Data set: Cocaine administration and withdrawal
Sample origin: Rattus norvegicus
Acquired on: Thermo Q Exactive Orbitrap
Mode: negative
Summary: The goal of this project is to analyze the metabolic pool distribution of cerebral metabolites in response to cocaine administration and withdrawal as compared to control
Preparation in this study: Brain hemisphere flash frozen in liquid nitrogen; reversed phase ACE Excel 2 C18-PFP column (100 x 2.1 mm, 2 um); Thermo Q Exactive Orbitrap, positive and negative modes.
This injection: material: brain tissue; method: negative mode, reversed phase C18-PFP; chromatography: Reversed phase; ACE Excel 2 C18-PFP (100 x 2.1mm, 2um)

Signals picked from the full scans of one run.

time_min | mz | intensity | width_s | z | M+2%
6.05 | 993.3 | 9.1e3 | 8 | - | -
6.05 | 999.6 | 7.5e3 | 12 | - | -
6.05 | 949.1 | 7.1e3 | 5 | - | -
6.05 | 787.6 | 6.0e3 | 11 | - | -
6.06 | 329.3 | 3.6e4 | 3 | - | -
6.06 | 447.5 | 2.4e4 | 9 | 1 | 20
6.06 | 625.5 | 2.2e4 | 4 | 1 | -
6.06 | 343.4 | 2.1e4 | 2 | - | -
6.06 | 823.9 | 1.6e4 | 5 | - | -
6.06 | 905.4 | 1.6e4 | 4 | - | -
6.06 | 690.9 | 1.4e4 | 16 | - | -
6.06 | 919.3 | 1.2e4 | 9 | - | -
6.06 | 972.1 | 1.2e4 | 5 | - | -
6.06 | 943.0 | 1.1e4 | 12 | - | -
6.06 | 950.3 | 1.1e4 | 5 | - | -
6.06 | 868.4 | 1.0e4 | 9 | - | -
6.06 | 975.4 | 1.0e4 | 2 | - | -
6.06 | 197.2 | 8.2e3 | 4 | - | -
6.06 | 393.9 | 8.0e3 | 5 | - | -
6.06 | 799.1 | 7.3e3 | 4 | - | -
6.06 | 109.0 | 7.2e3 | 2 | - | -
6.06 | 711.4 | 5.6e3 | 3 | - | -
6.07 | 403.4 | 3.7e4 | 17 | - | -
6.07 | 891.2 | 3.1e4 | 26 | - | -
6.07 | 267.2 | 1.3e4 | 4 | - | -
6.07 | 741.6 | 1.0e4 | 7 | - | -
6.07 | 250.6 | 8.0e3 | 4 | - | -
6.07 | 763.7 | 6.0e3 | 5 | - | -
6.07 | 684.6 | 5.7e3 | 4 | - | -
6.08 | 836.5 | 2.4e4 | 14 | - | -
6.08 | 665.3 | 1.6e4 | 2 | - | -
6.08 | 938.2 | 1.4e4 | 7 | - | -
6.08 | 951.9 | 1.3e4 | 3 | - | -
6.08 | 933.9 | 1.1e4 | 5 | 1 | -
6.08 | 921.2 | 1.1e4 | 3 | - | -
6.08 | 931.3 | 9.4e3 | 8 | - | -
6.08 | 907.4 | 9.1e3 | 3 | - | -
6.08 | 437.5 | 8.1e3 | 3 | - | -
6.08 | 732.9 | 8.0e3 | 4 | - | -
6.08 | 818.8 | 7.5e3 | 3 | - | -
6.08 | 651.6 | 7.3e3 | 6 | - | -
6.08 | 434.3 | 7.1e3 | 4 | - | -
6.08 | 476.5 | 7.1e3 | 10 | - | -
6.08 | 384.5 | 6.8e3 | 3 | - | -
6.08 | 755.7 | 6.4e3 | 7 | - | -
6.08 | 997.5 | 5.5e3 | 3 | - | -
6.09 | 957.3 | 3.3e4 | 5 | - | -
6.09 | 981.7 | 1.7e4 | 6 | 1 | -
6.09 | 267.4 | 1.7e4 | 4 | - | -
6.09 | 943.8 | 1.5e4 | 5 | - | -
6.09 | 633.9 | 1.2e4 | 5 | - | -
6.09 | 881.5 | 1.1e4 | 3 | - | -
6.09 | 472.4 | 1.0e4 | 3 | - | -
6.09 | 644.7 | 9.7e3 | 6 | - | -
6.09 | 682.7 | 9.1e3 | 4 | 1 | -
6.09 | 987.0 | 8.8e3 | 3 | - | -
6.09 | 825.5 | 8.4e3 | 1 | - | -
6.09 | 813.8 | 7.5e3 | 8 | - | -
6.09 | 754.6 | 7.5e3 | 5 | - | -
6.09 | 814.9 | 7.2e3 | 3 | - | -
6.09 | 663.9 | 6.8e3 | 4 | - | -
6.09 | 844.3 | 6.6e3 | 6 | - | -
6.09 | 596.4 | 5.5e3 | 3 | - | -
6.09 | 985.2 | 1.9e4 | 4 | - | -
6.09 | 533.6 | 1.6e4 | 4 | - | -
6.09 | 965.8 | 1.6e4 | 3 | - | -
6.09 | 689.7 | 1.4e4 | 6 | - | -
6.09 | 392.3 | 1.4e4 | 4 | - | -
6.09 | 773.6 | 1.3e4 | 12 | - | -
6.09 | 923.3 | 1.2e4 | 5 | - | -
6.09 | 714.6 | 1.2e4 | 10 | - | -
6.09 | 740.6 | 1.2e4 | 11 | - | -
6.09 | 922.3 | 1.1e4 | 5 | - | -
6.09 | 990.6 | 8.9e3 | 4 | - | -
6.09 | 627.6 | 8.5e3 | 4 | - | -
6.09 | 745.7 | 6.0e3 | 3 | - | -
6.10 | 860.7 | 3.6e4 | 6 | - | -
6.10 | 859.6 | 3.1e4 | 8 | - | -
6.10 | 536.6 | 2.8e4 | 11 | - | -
6.10 | 415.0 | 2.1e4 | 4 | - | -
6.10 | 716.6 | 2.0e4 | 11 | - | -
6.10 | 953.4 | 1.9e4 | 4 | - | -
6.10 | 928.4 | 1.7e4 | 7 | - | -
6.10 | 883.6 | 1.5e4 | 6 | - | -
6.10 | 851.6 | 1.1e4 | 9 | - | -
6.10 | 941.4 | 1.0e4 | 4 | - | -
6.10 | 950.8 | 1.0e4 | 14 | - | -
6.10 | 845.6 | 8.5e3 | 6 | - | -
6.10 | 340.6 | 8.1e3 | 2 | - | -
6.10 | 666.1 | 8.1e3 | 6 | - | -
6.10 | 816.1 | 7.5e3 | 4 | - | -
6.10 | 705.7 | 7.5e3 | 7 | - | -
6.10 | 658.7 | 5.9e3 | 4 | - | -
6.10 | 678.2 | 5.7e3 | 3 | - | -
6.10 | 215.1 | 5.5e3 | 10 | - | -
6.11 | 959.0 | 3.1e4 | 19 | - | -
6.11 | 915.3 | 3.0e4 | 14 | - | -
6.11 | 351.4 | 1.4e4 | 6 | - | -
6.11 | 800.8 | 1.1e4 | 2 | - | -
6.11 | 527.4 | 1.1e4 | 5 | - | -
6.11 | 998.5 | 8.0e3 | 4 | - | -
6.11 | 771.9 | 7.0e3 | 9 | - | -
6.11 | 636.7 | 6.7e3 | 9 | - | -
6.11 | 623.7 | 6.3e3 | 2 | - | -
6.11 | 362.4 | 6.3e3 | 4 | - | -
6.11 | 297.4 | 1.9e4 | 4 | 1 | -
6.11 | 972.4 | 1.4e4 | 6 | - | -
6.11 | 303.3 | 1.3e4 | 5 | - | -
6.11 | 920.1 | 1.1e4 | 11 | - | -
6.11 | 685.3 | 7.9e3 | 5 | - | -
6.11 | 907.8 | 7.4e3 | 3 | - | -
6.11 | 681.8 | 6.6e3 | 8 | - | -
6.11 | 785.7 | 6.4e3 | 4 | - | -
6.11 | 776.7 | 6.2e3 | 3 | - | -
6.11 | 721.6 | 5.5e3 | 3 | - | -
6.12 | 896.2 | 3.4e4 | 13 | - | -
6.12 | 793.7 | 3.0e4 | 2 | 1 | -
6.12 | 945.9 | 2.0e4 | 4 | - | -
6.12 | 392.6 | 1.9e4 | 5 | - | -
6.12 | 988.6 | 1.4e4 | 6 | - | -
6.12 | 939.4 | 1.1e4 | 2 | - | -
6.12 | 842.4 | 9.1e3 | 4 | - | -
6.12 | 908.3 | 8.8e3 | 5 | - | -
6.12 | 360.4 | 8.6e3 | 4 | - | -
6.12 | 406.5 | 8.0e3 | 10 | - | -
6.12 | 499.2 | 7.7e3 | 4 | - | -
6.12 | 821.4 | 7.3e3 | 5 | - | -
6.12 | 817.4 | 7.0e3 | 8 | - | -
6.12 | 602.7 | 6.9e3 | 6 | - | -
6.12 | 814.2 | 6.6e3 | 8 | - | -
6.12 | 775.5 | 6.4e3 | 8 | - | -
6.12 | 307.3 | 6.3e3 | 8 | - | -
6.12 | 679.1 | 6.2e3 | 3 | - | -
6.12 | 739.7 | 5.9e3 | 6 | - | -
6.12 | 239.1 | 5.5e3 | 6 | - | -
6.13 | 912.3 | 2.8e4 | 14 | - | -
6.13 | 884.2 | 2.0e4 | 12 | - | -
6.13 | 728.7 | 1.7e4 | 23 | - | -
6.13 | 856.6 | 1.7e4 | 7 | - | -
6.13 | 621.7 | 1.6e4 | 7 | 1 | -
6.13 | 537.6 | 1.6e4 | 5 | 1 | -
6.13 | 962.3 | 1.4e4 | 3 | - | -
6.13 | 952.5 | 1.3e4 | 11 | - | -
6.13 | 992.0 | 1.3e4 | 6 | 1 | -
6.13 | 828.5 | 9.2e3 | 7 | - | -
6.13 | 703.4 | 8.3e3 | 6 | - | -
6.13 | 405.5 | 8.3e3 | 6 | - | -
6.13 | 465.5 | 7.9e3 | 9 | - | -
6.13 | 824.6 | 7.7e3 | 5 | - | -
6.13 | 460.5 | 7.5e3 | 6 | - | -
6.13 | 841.7 | 7.2e3 | 4 | - | -
6.13 | 407.5 | 5.4e3 | 4 | - | -
6.14 | 947.5 | 1.9e4 | 4 | - | -
6.14 | 393.4 | 1.8e4 | 4 | 1 | -
6.14 | 927.2 | 1.3e4 | 7 | - | -
6.14 | 880.3 | 1.1e4 | 10 | - | -
6.14 | 995.8 | 1.1e4 | 4 | 1 | -
6.14 | 987.4 | 1.1e4 | 4 | - | -
6.14 | 818.6 | 7.5e3 | 4 | - | -
6.14 | 308.4 | 6.0e3 | 4 | - | -
6.15 | 910.3 | 2.6e4 | 11 | - | -
6.15 | 847.8 | 1.7e4 | 3 | - | -
6.15 | 933.0 | 1.2e4 | 4 | - | -
6.15 | 709.5 | 8.2e3 | 8 | - | -
6.15 | 921.9 | 7.6e3 | 5 | - | -
6.15 | 934.8 | 7.1e3 | 2 | - | -
6.15 | 803.5 | 6.5e3 | 3 | - | -
6.15 | 754.8 | 6.2e3 | 3 | - | -
6.15 | 421.6 | 6.1e3 | 7 | - | -
6.15 | 305.3 | 3.7e4 | 2 | 1 | -
6.15 | 917.2 | 2.7e4 | 12 | 1 | -
6.15 | 899.2 | 2.6e4 | 11 | - | -
6.15 | 811.7 | 2.6e4 | 8 | - | -
6.15 | 422.7 | 1.5e4 | 4 | - | -
6.15 | 977.7 | 1.4e4 | 4 | - | -
6.15 | 855.7 | 1.3e4 | 5 | - | -
6.15 | 805.5 | 1.2e4 | 9 | 1 | -
6.15 | 906.4 | 1.1e4 | 12 | - | -
6.15 | 826.8 | 1.1e4 | 12 | - | -
6.15 | 940.4 | 1.1e4 | 15 | - | -
6.15 | 965.3 | 1.0e4 | 6 | - | -
6.15 | 615.6 | 1.0e4 | 4 | - | -
6.15 | 882.3 | 1.0e4 | 3 | - | -
6.15 | 781.6 | 1.0e4 | 2 | - | -
6.15 | 932.1 | 8.7e3 | 5 | - | -
6.15 | 798.7 | 7.5e3 | 4 | - | -
6.15 | 720.6 | 7.4e3 | 8 | - | -
6.15 | 771.3 | 6.8e3 | 4 | - | -
6.15 | 604.5 | 6.6e3 | 11 | - | -
6.15 | 750.9 | 6.1e3 | 5 | - | -
6.15 | 707.3 | 6.1e3 | 3 | - | -
6.15 | 671.6 | 6.0e3 | 3 | - | -
6.15 | 854.6 | 5.5e3 | 9 | - | -
6.16 | 935.9 | 3.6e4 | 4 | 1 | -
6.16 | 561.5 | 2.5e4 | 5 | 1 | -
6.16 | 913.3 | 2.3e4 | 11 | - | -
6.16 | 924.2 | 2.0e4 | 14 | - | -
6.16 | 961.0 | 1.6e4 | 5 | - | -
6.16 | 941.9 | 1.5e4 | 15 | - | -
6.16 | 378.7 | 1.5e4 | 2 | - | -
6.16 | 947.0 | 1.4e4 | 8 | - | -
6.16 | 415.1 | 1.2e4 | 5 | - | -
6.16 | 995.0 | 1.2e4 | 5 | - | -
6.16 | 710.6 | 8.6e3 | 5 | - | -
6.16 | 824.2 | 8.5e3 | 5 | - | -
6.16 | 999.3 | 7.5e3 | 3 | - | -
6.16 | 273.0 | 7.3e3 | 4 | - | -
6.16 | 322.4 | 7.1e3 | 7 | - | -
6.16 | 762.7 | 6.0e3 | 7 | - | -
6.16 | 843.4 | 5.4e3 | 9 | - | -
6.17 | 860.9 | 3.0e4 | 6 | - | -
6.17 | 809.9 | 2.2e4 | 10 | - | -
6.17 | 905.3 | 1.2e4 | 6 | - | -
6.17 | 732.5 | 8.3e3 | 12 | 1 | -
6.17 | 820.0 | 7.0e3 | 6 | - | -
6.17 | 269.3 | 6.1e3 | 3 | - | -
6.17 | 614.8 | 6.0e3 | 3 | - | -
6.17 | 947.9 | 1.5e4 | 3 | - | -
6.17 | 583.6 | 1.3e4 | 3 | 1 | -
6.17 | 985.7 | 1.3e4 | 8 | - | -
6.17 | 835.8 | 1.2e4 | 6 | - | -
6.17 | 712.4 | 7.5e3 | 4 | - | -
6.17 | 635.5 | 7.4e3 | 3 | - | -
6.17 | 935.1 | 7.0e3 | 6 | - | -
6.17 | 808.7 | 5.9e3 | 3 | - | -
6.17 | 382.5 | 5.5e3 | 5 | - | -
6.17 | 181.0 | 5.4e3 | 7 | - | -
6.18 | 958.3 | 3.1e4 | 7 | - | -
6.18 | 957.0 | 2.2e4 | 4 | - | -
6.18 | 884.6 | 1.2e4 | 14 | - | -
6.18 | 989.3 | 1.2e4 | 3 | - | -
6.18 | 820.9 | 9.9e3 | 6 | - | -
6.18 | 829.0 | 8.5e3 | 7 | - | -
6.18 | 846.0 | 7.9e3 | 5 | - | -
6.18 | 369.5 | 7.2e3 | 4 | - | -
6.18 | 535.9 | 6.8e3 | 3 | - | -
6.18 | 869.7 | 5.7e3 | 7 | - | -
6.19 | 981.0 | 2.8e4 | 9 | - | -
6.19 | 730.4 | 2.5e4 | 4 | - | -
6.19 | 441.4 | 2.2e4 | 2 | - | -
6.19 | 688.7 | 1.9e4 | 13 | - | -
6.19 | 425.4 | 1.8e4 | 3 | - | -
6.19 | 969.1 | 1.3e4 | 9 | 1 | -
6.19 | 841.6 | 8.6e3 | 2 | - | -
6.19 | 827.7 | 8.3e3 | 11 | - | -
6.20 | 878.3 | 2.4e4 | 4 | - | -
6.20 | 698.5 | 1.7e4 | 6 | 1 | -
6.20 | 966.2 | 1.4e4 | 4 | - | -
6.20 | 945.3 | 1.2e4 | 4 | - | -
6.20 | 908.8 | 8.8e3 | 4 | - | -
6.20 | 773.9 | 7.4e3 | 4 | - | -
6.20 | 686.3 | 6.6e3 | 6 | - | -
6.20 | 799.2 | 6.0e3 | 3 | - | -
6.20 | 916.4 | 2.4e4 | 4 | - | -
6.20 | 914.5 | 2.3e4 | 3 | - | -
6.20 | 939.5 | 1.7e4 | 5 | - | -
6.20 | 837.5 | 1.6e4 | 10 | - | -
6.20 | 758.5 | 1.6e4 | 6 | - | -
6.20 | 329.2 | 1.4e4 | 5 | - | -
6.20 | 812.7 | 1.3e4 | 12 | 1 | -
6.20 | 845.4 | 1.2e4 | 4 | - | -
6.20 | 883.6 | 9.7e3 | 5 | - | -
6.20 | 744.4 | 8.4e3 | 5 | 1 | -
6.20 | 815.5 | 5.6e3 | 4 | - | -
6.20 | 421.5 | 5.5e3 | 4 | - | -
6.21 | 398.9 | 2.9e4 | 3 | - | -
6.21 | 894.4 | 1.7e4 | 5 | - | -
6.21 | 977.2 | 1.2e4 | 5 | - | -
6.21 | 826.0 | 1.1e4 | 3 | - | -
6.21 | 662.8 | 8.9e3 | 2 | - | -
6.21 | 727.8 | 8.9e3 | 3 | - | -
6.21 | 691.7 | 8.4e3 | 4 | - | -
6.21 | 809.1 | 8.1e3 | 3 | - | -
6.21 | 842.9 | 8.0e3 | 5 | - | -
6.21 | 748.7 | 7.3e3 | 3 | - | -
6.21 | 795.4 | 6.2e3 | 4 | - | -
6.21 | 702.7 | 5.5e3 | 10 | - | -
6.22 | 833.6 | 2.7e4 | 8 | 1 | -
6.22 | 354.9 | 2.2e4 | 3 | - | -
6.22 | 729.9 | 2.0e4 | 8 | - | -
6.22 | 481.3 | 1.5e4 | 5 | 1 | -
6.22 | 847.4 | 1.3e4 | 5 | - | -
6.22 | 868.8 | 1.1e4 | 4 | - | -
6.22 | 256.3 | 1.0e4 | 3 | - | -
6.22 | 947.2 | 9.9e3 | 5 | 1 | -
6.22 | 372.8 | 9.6e3 | 4 | - | -
6.22 | 770.9 | 8.0e3 | 4 | - | -
6.22 | 816.8 | 7.5e3 | 3 | - | -
6.22 | 851.5 | 7.3e3 | 5 | - | -
6.22 | 986.9 | 6.9e3 | 5 | - | -
6.22 | 755.8 | 6.0e3 | 3 | - | -
6.22 | 844.3 | 6.0e3 | 3 | - | -
6.22 | 934.2 | 5.8e3 | 5 | - | -
6.23 | 821.7 | 2.3e4 | 4 | 1 | -
6.23 | 911.3 | 2.2e4 | 11 | - | -
6.23 | 915.5 | 1.8e4 | 4 | - | -
6.23 | 962.0 | 1.6e4 | 4 | 1 | -
6.23 | 968.0 | 1.4e4 | 5 | - | -
6.23 | 929.4 | 1.4e4 | 4 | - | -
6.23 | 921.1 | 1.1e4 | 2 | - | -
6.23 | 940.0 | 1.0e4 | 3 | - | -
6.23 | 892.7 | 8.9e3 | 5 | - | -
6.23 | 990.4 | 7.8e3 | 5 | - | -
6.23 | 878.9 | 7.1e3 | 3 | - | -
6.23 | 631.6 | 7.0e3 | 4 | - | -
6.23 | 931.4 | 7.0e3 | 3 | - | -
6.23 | 981.9 | 2.1e4 | 6 | - | -
6.23 | 956.2 | 2.0e4 | 4 | - | -
6.23 | 987.6 | 1.7e4 | 2 | - | -
6.23 | 942.3 | 1.4e4 | 6 | 1 | -
6.23 | 945.7 | 1.4e4 | 2 | - | -
6.23 | 949.7 | 1.4e4 | 3 | - | -
6.23 | 944.2 | 1.2e4 | 4 | - | -
6.23 | 373.2 | 1.2e4 | 3 | 1 | -
6.23 | 893.9 | 1.0e4 | 4 | - | -
6.23 | 605.8 | 7.3e3 | 6 | - | -
6.23 | 629.8 | 7.3e3 | 2 | - | -
6.23 | 400.0 | 5.7e3 | 4 | - | -
6.23 | 197.1 | 5.6e3 | 3 | - | -
6.23 | 961.4 | 5.4e3 | 5 | - | -
6.24 | 978.1 | 1.9e4 | 6 | - | -
6.24 | 986.3 | 1.5e4 | 5 | - | -
6.24 | 992.9 | 1.5e4 | 4 | 1 | -
6.24 | 991.0 | 1.0e4 | 2 | 1 | -
6.24 | 339.4 | 9.9e3 | 3 | - | -
6.24 | 743.1 | 6.6e3 | 3 | - | -
6.24 | 973.5 | 6.5e3 | 3 | 1 | -
6.24 | 348.5 | 6.0e3 | 2 | - | -
6.24 | 797.8 | 5.5e3 | 1 | - | -
6.25 | 958.0 | 2.0e4 | 4 | - | -
6.25 | 938.6 | 1.9e4 | 6 | - | -
6.25 | 999.3 | 1.3e4 | 3 | - | -
6.25 | 946.3 | 9.4e3 | 4 | - | -
6.25 | 865.6 | 9.2e3 | 4 | - | -
6.25 | 975.8 | 8.8e3 | 3 | - | -
6.25 | 870.5 | 8.7e3 | 3 | - | -
6.25 | 933.6 | 7.8e3 | 6 | - | -
6.25 | 287.0 | 7.6e3 | 2 | - | -
6.25 | 721.9 | 7.4e3 | 2 | - | -
6.25 | 949.0 | 6.6e3 | 4 | - | -
6.25 | 696.7 | 5.9e3 | 6 | - | -
6.25 | 265.0 | 5.5e3 | 4 | - | -
6.26 | 184.9 | 1.6e4 | 8 | - | -
6.26 | 802.7 | 9.3e3 | 4 | - | -
6.26 | 206.8 | 7.1e3 | 5 | - | -
6.26 | 416.9 | 6.2e3 | 7 | - | -
6.26 | 424.8 | 6.0e3 | 2 | 1 | -
6.26 | 727.4 | 5.6e3 | 3 | - | -
6.27 | 440.6 | 3.4e4 | 4 | - | -
6.27 | 356.7 | 3.2e4 | 5 | 1 | -
6.27 | 484.7 | 2.6e4 | 5 | - | -
6.27 | 334.7 | 2.6e4 | 5 | 1 | -
6.27 | 272.8 | 2.0e4 | 6 | - | -
6.27 | 228.8 | 1.8e4 | 7 | - | -
6.27 | 824.8 | 1.5e4 | 4 | - | -
6.27 | 506.9 | 1.5e4 | 4 | - | -
6.27 | 378.7 | 1.4e4 | 4 | 1 | -
6.27 | 924.7 | 1.1e4 | 3 | - | -
6.27 | 348.1 | 1.1e4 | 4 | - | -
6.27 | 286.7 | 8.6e3 | 6 | - | -
6.27 | 348.8 | 8.2e3 | 2 | - | -
6.27 | 484.0 | 7.0e3 | 2 | - | -
6.27 | 590.8 | 6.4e3 | 5 | - | -
6.27 | 264.3 | 6.3e3 | 4 | - | -
6.27 | 295.0 | 5.7e3 | 6 | - | -
6.27 | 744.9 | 5.5e3 | 5 | - | -
6.27 | 370.7 | 1.6e4 | 5 | 1 | -
6.27 | 101.0 | 1.5e4 | 9 | 1 | -
6.27 | 167.0 | 1.1e4 | 8 | - | -
6.27 | 590.5 | 8.8e3 | 5 | - | -
6.27 | 189.0 | 8.6e3 | 7 | 1 | 22
6.27 | 389.8 | 8.5e3 | 5 | - | -
6.28 | 612.8 | 1.2e4 | 4 | - | -
6.28 | 356.1 | 8.5e3 | 3 | - | -
6.28 | 436.9 | 7.0e3 | 6 | - | -
6.29 | 250.8 | 2.0e4 | 7 | - | -
6.30 | 145.0 | 2.0e4 | 7 | - | -
6.34 | 350.7 | 6.5e3 | 5 | 1 | -
6.35 | 266.9 | 7.2e3 | 5 | - | -
6.36 | 244.9 | 5.4e3 | 6 | - | -
